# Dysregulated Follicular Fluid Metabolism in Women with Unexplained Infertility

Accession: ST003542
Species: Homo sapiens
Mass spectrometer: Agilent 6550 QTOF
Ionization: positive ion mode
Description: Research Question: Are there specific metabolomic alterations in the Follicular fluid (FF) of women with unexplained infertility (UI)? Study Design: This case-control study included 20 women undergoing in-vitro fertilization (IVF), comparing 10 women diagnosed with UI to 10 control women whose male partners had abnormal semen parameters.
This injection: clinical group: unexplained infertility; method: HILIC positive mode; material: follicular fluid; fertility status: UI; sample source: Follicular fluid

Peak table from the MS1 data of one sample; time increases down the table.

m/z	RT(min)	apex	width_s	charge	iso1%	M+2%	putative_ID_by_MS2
603.5281	4.53	1.4e4	14	1	47	-
588.3366	4.53	1.2e4	16	-	-	-
716.5156	4.53	1.2e4	12	-	-	-
143.0714	4.53	1.2e4	14	-	-	-
117.0564	4.53	1.2e4	18	-	-	-
524.3684	4.59	4.9e6	16	1	26	5	LPC 18:0, C26H54NO7P [M+H]+
562.3240	4.59	8.0e5	16	1	26	9
544.3368	4.59	4.8e5	16	1	30	-	C26H52NNaO7P+
546.3515	4.59	4.2e5	16	1	25	19
560.3072	4.59	3.6e5	19	1	23	-
582.2914	4.59	7.8e4	16	1	28	-	C28H50KNO7P+
584.3055	4.59	5.3e4	16	1	27	24
503.2491	4.59	2.8e4	16	-	-	-
742.4714	4.59	2.7e4	16	1	39	-
538.3827	4.59	2.2e4	16	1	31	-
770.5011	4.59	1.8e4	16	1	45	13
520.3369	4.63	3.0e6	22	1	27	-	LPC 18:2, C26H50NO7P [M+H]+
522.3522	4.63	2.3e6	16	1	25	-	LPC 18:1, C26H52NO7P [M+H]+
558.2926	4.63	4.4e5	22	1	24	-
510.3532	4.63	1.9e5	19	1	25	5
506.3568	4.63	1.1e5	16	1	25	-
504.3401	4.63	4.7e4	19	1	26	-
542.3179	4.63	3.4e4	29	1	25	-
548.3050	4.63	2.7e4	22	1	26	12
499.2186	4.63	1.9e4	16	1	24	-
501.2328	4.63	1.2e4	16	-	-	-
534.2927	4.70	1.9e6	25	1	26	10
991.6676	4.70	6.7e5	13	1	55	14
478.3269	4.70	5.4e5	13	1	24	-	C24H49NO6P+
475.2187	4.70	9.1e4	16	1	20	8
104.1058	4.70	8.2e4	22	1	5	-
502.3253	4.70	6.3e4	16	1	26	-
508.3354	4.70	1.5e4	25	1	31	-
496.3390	4.75	1.1e7	25	1	37	6	LPC 16:0, C24H50NO7P [M+H]+
494.3211	4.75	2.5e5	16	1	24	-
518.3188	4.75	2.5e5	19	1	22	-	C24H50NNaO7P+
482.3213	4.75	1.6e5	17	1	23	4
508.3718	4.75	9.4e4	16	1	26	-
532.2756	4.75	2.7e4	19	1	27	-
963.6328	4.75	2.0e4	13	1	54	-
